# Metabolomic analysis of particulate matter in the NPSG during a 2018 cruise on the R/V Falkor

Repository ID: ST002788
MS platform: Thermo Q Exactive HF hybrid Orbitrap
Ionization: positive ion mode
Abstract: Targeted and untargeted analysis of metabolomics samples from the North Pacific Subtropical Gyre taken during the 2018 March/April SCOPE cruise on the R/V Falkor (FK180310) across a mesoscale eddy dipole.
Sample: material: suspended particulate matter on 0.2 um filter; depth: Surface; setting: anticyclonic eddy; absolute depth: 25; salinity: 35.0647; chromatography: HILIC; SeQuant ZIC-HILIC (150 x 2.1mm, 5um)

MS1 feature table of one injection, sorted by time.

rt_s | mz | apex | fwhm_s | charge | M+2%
489 | 335.877 | 8.3e4 | 38 | - | -
489 | 286.165 | 4.9e4 | 19 | - | -
490 | 239.957 | 2.2e5 | 47 | - | -
490 | 95.050 | 1.0e5 | 13 | - | -
490 | 62.019 | 5.6e4 | 11 | - | -
490 | 135.163 | 4.1e4 | 10 | - | -
491 | 120.024 | 5.6e4 | 13 | - | -
492 | 103.087 | 2.4e5 | 5 | - | -
492 | 119.090 | 2.1e5 | 4 | - | -
492 | 152.057 | 2.0e5 | 4 | - | -
492 | 89.072 | 1.9e5 | 4 | - | -
492 | 237.959 | 1.6e5 | 43 | - | -
492 | 198.931 | 1.1e5 | 33 | - | -
492 | 140.082 | 9.7e4 | 152 | - | -
492 | 148.097 | 9.0e4 | 8 | - | -
492 | 73.029 | 7.4e4 | 14 | - | -
492 | 122.072 | 6.2e4 | 21 | - | -
492 | 152.082 | 5.3e4 | 15 | - | -
493 | 61.011 | 5.3e4 | 12 | - | -
493 | 242.021 | 5.3e4 | 20 | - | -
493 | 127.050 | 4.8e4 | 6 | - | -
493 | 346.186 | 4.2e4 | 10 | - | -
494 | 181.069 | 1.5e5 | 21 | - | -
494 | 242.223 | 1.0e5 | 22 | - | -
494 | 118.123 | 5.9e4 | 83 | - | -
494 | 175.112 | 5.5e4 | 18 | - | -
494 | 200.044 | 5.3e4 | 60 | - | -
495 | 174.113 | 2.2e5 | 154 | - | -
495 | 223.064 | 2.0e5 | 18 | - | -
495 | 147.047 | 8.4e4 | 8 | - | -
495 | 134.643 | 8.1e4 | 15 | - | -
495 | 182.060 | 8.1e4 | 13 | - | -
495 | 114.055 | 7.7e4 | 44 | - | -
495 | 71.050 | 3.7e4 | 6 | - | -
496 | 135.454 | 8.4e4 | 14 | - | -
496 | 101.978 | 4.9e4 | 16 | - | -
498 | 214.144 | 5.8e4 | 56 | - | -
498 | 177.091 | 5.1e4 | 17 | - | -
498 | 115.557 | 3.9e4 | 9 | - | -
499 | 180.077 | 2.5e5 | 21 | - | -
499 | 160.133 | 2.3e5 | 17 | - | -
499 | 759.014 | 2.3e5 | 45 | - | -
499 | 123.117 | 1.4e5 | 46 | - | -
499 | 753.023 | 1.0e5 | 43 | - | -
499 | 95.050 | 9.6e4 | 17 | - | -
499 | 257.990 | 9.0e4 | 45 | - | -
499 | 196.933 | 7.9e4 | 43 | - | -
499 | 216.963 | 7.4e4 | 30 | - | -
499 | 158.118 | 6.6e4 | 47 | - | -
499 | 163.075 | 6.5e4 | 32 | - | -
499 | 133.101 | 6.2e4 | 44 | - | -
499 | 85.065 | 5.3e4 | 26 | - | -
499 | 173.081 | 5.3e4 | 15 | - | -
499 | 303.155 | 4.5e4 | 7 | - | -
499 | 390.212 | 3.8e4 | 12 | - | -
500 | 191.074 | 1.4e5 | 19 | - | -
500 | 100.113 | 6.1e4 | 39 | - | -
500 | 226.108 | 5.3e4 | 17 | - | -
500 | 313.165 | 4.9e4 | 6 | - | -
500 | 192.102 | 4.8e4 | 41 | - | -
500 | 149.060 | 4.4e4 | 8 | - | -
500 | 218.103 | 3.8e4 | 7 | - | -
501 | 757.017 | 2.6e5 | 43 | - | -
501 | 761.011 | 1.6e5 | 43 | - | -
501 | 224.128 | 6.1e4 | 59 | - | -
501 | 382.244 | 4.8e4 | 10 | - | -
501 | 418.244 | 4.6e4 | 9 | - | -
501 | 247.167 | 4.5e4 | 17 | - | -
501 | 231.123 | 4.4e4 | 24 | - | -
501 | 287.149 | 3.8e4 | 7 | - | -
502 | 100.040 | 8.3e4 | 17 | - | -
502 | 95.546 | 4.7e4 | 26 | - | -
502 | 259.987 | 8.4e4 | 38 | - | -
502 | 763.008 | 7.4e4 | 40 | - | -
502 | 383.997 | 7.2e4 | 51 | - | -
502 | 142.010 | 5.6e4 | 42 | - | -
502 | 167.143 | 4.6e4 | 19 | - | -
503 | 333.880 | 9.7e4 | 49 | - | -
503 | 93.041 | 5.0e4 | 88 | - | -
503 | 88.040 | 4.8e4 | 28 | - | -
503 | 184.097 | 4.5e4 | 7 | - | -
503 | 222.149 | 4.1e4 | 8 | - | -
504 | 374.217 | 5.2e4 | 18 | - | -
505 | 755.020 | 2.1e5 | 39 | - | -
505 | 382.000 | 8.1e4 | 43 | - | -
505 | 139.123 | 4.8e4 | 32 | - | -
505 | 166.071 | 4.1e4 | 7 | - | -
505 | 272.149 | 3.7e4 | 6 | - | -
506 | 88.113 | 2.5e5 | 19 | - | -
506 | 185.154 | 6.3e4 | 34 | - | -
506 | 143.154 | 5.9e4 | 19 | - | -
506 | 147.117 | 5.7e4 | 7 | - | -
506 | 279.160 | 4.2e4 | 7 | - | -
506 | 318.155 | 4.0e4 | 4 | - | -
507 | 223.097 | 4.4e4 | 12 | - | -
507 | 313.165 | 3.9e4 | 5 | - | -
508 | 341.196 | 4.2e4 | 18 | - | -
508 | 216.941 | 3.9e4 | 9 | - | -
508 | 85.077 | 3.7e4 | 7 | - | -
509 | 187.108 | 5.3e4 | 27 | - | -
509 | 299.149 | 4.3e4 | 8 | - | -
510 | 266.160 | 4.6e4 | 5 | - | -
510 | 148.097 | 3.8e4 | 9 | - | -
511 | 113.071 | 3.9e4 | 6 | - | -
512 | 198.040 | 6.2e4 | 49 | - | -
512 | 161.092 | 4.9e4 | 24 | - | -
512 | 140.107 | 4.6e4 | 8 | - | -
512 | 287.149 | 4.0e4 | 6 | - | -
514 | 267.927 | 3.5e4 | 9 | - | -
514 | 151.042 | 1.4e5 | 22 | - | -
514 | 157.939 | 4.3e4 | 44 | - | -
514 | 217.963 | 4.1e4 | 5 | - | -
515 | 272.134 | 1.0e5 | 43 | - | -
515 | 95.049 | 6.8e4 | 7 | - | -
515 | 311.185 | 4.9e4 | 21 | - | -
515 | 251.164 | 3.9e4 | 21 | - | -
516 | 152.128 | 3.7e4 | 7 | - | -
516 | 101.026 | 3.5e4 | 4 | - | -
517 | 136.022 | 4.4e4 | 13 | - | -
517 | 166.071 | 3.7e4 | 11 | - | -
518 | 316.212 | 5.4e4 | 41 | - | -
518 | 173.081 | 5.0e4 | 12 | - | -
520 | 101.108 | 2.5e5 | 10 | - | -
522 | 247.166 | 3.9e4 | 9 | - | -
522 | 291.933 | 3.7e4 | 6 | - | -
523 | 183.086 | 5.3e4 | 13 | - | -
524 | 255.107 | 4.8e4 | 16 | - | -
524 | 241.107 | 4.2e4 | 7 | - | -
524 | 126.103 | 3.9e4 | 10 | - | -
525 | 95.049 | 5.2e4 | 5 | - | -
525 | 64.017 | 4.4e4 | 17 | - | -
525 | 722.016 | 4.4e4 | 42 | - | -
526 | 165.058 | 5.1e4 | 31 | - | -
526 | 101.079 | 3.9e4 | 17 | - | -
527 | 159.077 | 2.0e5 | 21 | - | -
527 | 716.025 | 8.0e4 | 56 | - | -
527 | 195.077 | 6.6e4 | 18 | - | -
527 | 115.557 | 4.7e4 | 61 | - | -
527 | 226.108 | 4.5e4 | 18 | - | -
527 | 140.107 | 3.9e4 | 11 | - | -
527 | 157.987 | 3.5e4 | 20 | - | -
527 | 134.081 | 2.6e5 | 32 | - | -
527 | 147.100 | 1.8e5 | 19 | - | -
527 | 223.097 | 3.9e4 | 21 | - | -
527 | 102.128 | 3.5e4 | 13 | - | -
528 | 213.099 | 1.9e5 | 98 | - | -
528 | 145.061 | 8.1e4 | 21 | - | -
529 | 142.054 | 4.5e4 | 27 | - | -
530 | 266.160 | 8.4e4 | 15 | - | -
531 | 87.045 | 1.2e5 | 25 | - | -
531 | 148.097 | 4.7e4 | 28 | - | -
531 | 714.030 | 4.0e4 | 11 | - | -
531 | 138.055 | 4.0e4 | 7 | - | -
532 | 237.148 | 4.3e4 | 20 | - | -
533 | 95.049 | 4.6e4 | 8 | - | -
533 | 394.048 | 4.5e4 | 8 | - | -
534 | 289.139 | 2.2e5 | 15 | - | -
534 | 189.076 | 7.6e4 | 17 | - | -
536 | 90.056 | 1.6e5 | 23 | - | -
536 | 346.222 | 4.0e4 | 18 | - | -
537 | 358.510 | 4.4e4 | 7 | - | -
538 | 279.950 | 5.0e4 | 23 | - | -
538 | 718.022 | 8.6e4 | 62 | - | -
538 | 75.094 | 6.0e4 | 6 | - | -
538 | 294.885 | 4.6e4 | 54 | - | -
539 | 72.081 | 1.3e5 | 13 | - | -
539 | 95.546 | 6.5e4 | 136 | - | -
539 | 160.108 | 6.2e4 | 6 | - | -
539 | 343.006 | 5.3e4 | 43 | - | -
539 | 345.003 | 5.2e4 | 30 | - | -
539 | 390.055 | 4.0e4 | 7 | - | -
540 | 70.066 | 6.9e4 | 17 | - | -
541 | 189.123 | 9.3e4 | 15 | - | -
542 | 166.053 | 6.1e4 | 17 | - | -
542 | 422.548 | 5.1e4 | 6 | - | -
542 | 95.049 | 3.9e4 | 18 | - | -
543 | 115.123 | 1.1e5 | 13 | - | -
543 | 720.019 | 6.7e4 | 56 | - | -
543 | 194.070 | 3.9e4 | 15 | - | -
544 | 223.064 | 6.7e4 | 19 | - | -
544 | 132.984 | 3.8e4 | 6 | - | -
544 | 303.903 | 3.7e4 | 13 | - | -
545 | 358.510 | 5.1e4 | 31 | - | -
546 | 185.034 | 4.3e4 | 21 | - | -
547 | 192.123 | 2.3e5 | 13 | - | -
547 | 221.957 | 6.8e4 | 58 | - | -
548 | 87.092 | 2.8e5 | 4 | - | -
548 | 329.134 | 1.7e5 | 23 | - | -
548 | 88.064 | 1.1e5 | 61 | - | -
549 | 291.933 | 4.3e4 | 12 | - | -
549 | 136.022 | 3.8e4 | 34 | - | -
550 | 195.069 | 2.6e5 | 14 | - | -
550 | 302.196 | 3.9e4 | 5 | - | -
550 | 191.074 | 1.9e5 | 15 | - | -
550 | 498.057 | 7.0e4 | 18 | - | -
550 | 105.091 | 5.1e4 | 58 | - | -
552 | 100.113 | 7.3e4 | 10 | - | -
552 | 84.056 | 4.0e4 | 7 | - | -
552 | 447.052 | 2.6e5 | 38 | - | -
552 | 603.066 | 2.0e5 | 35 | - | -
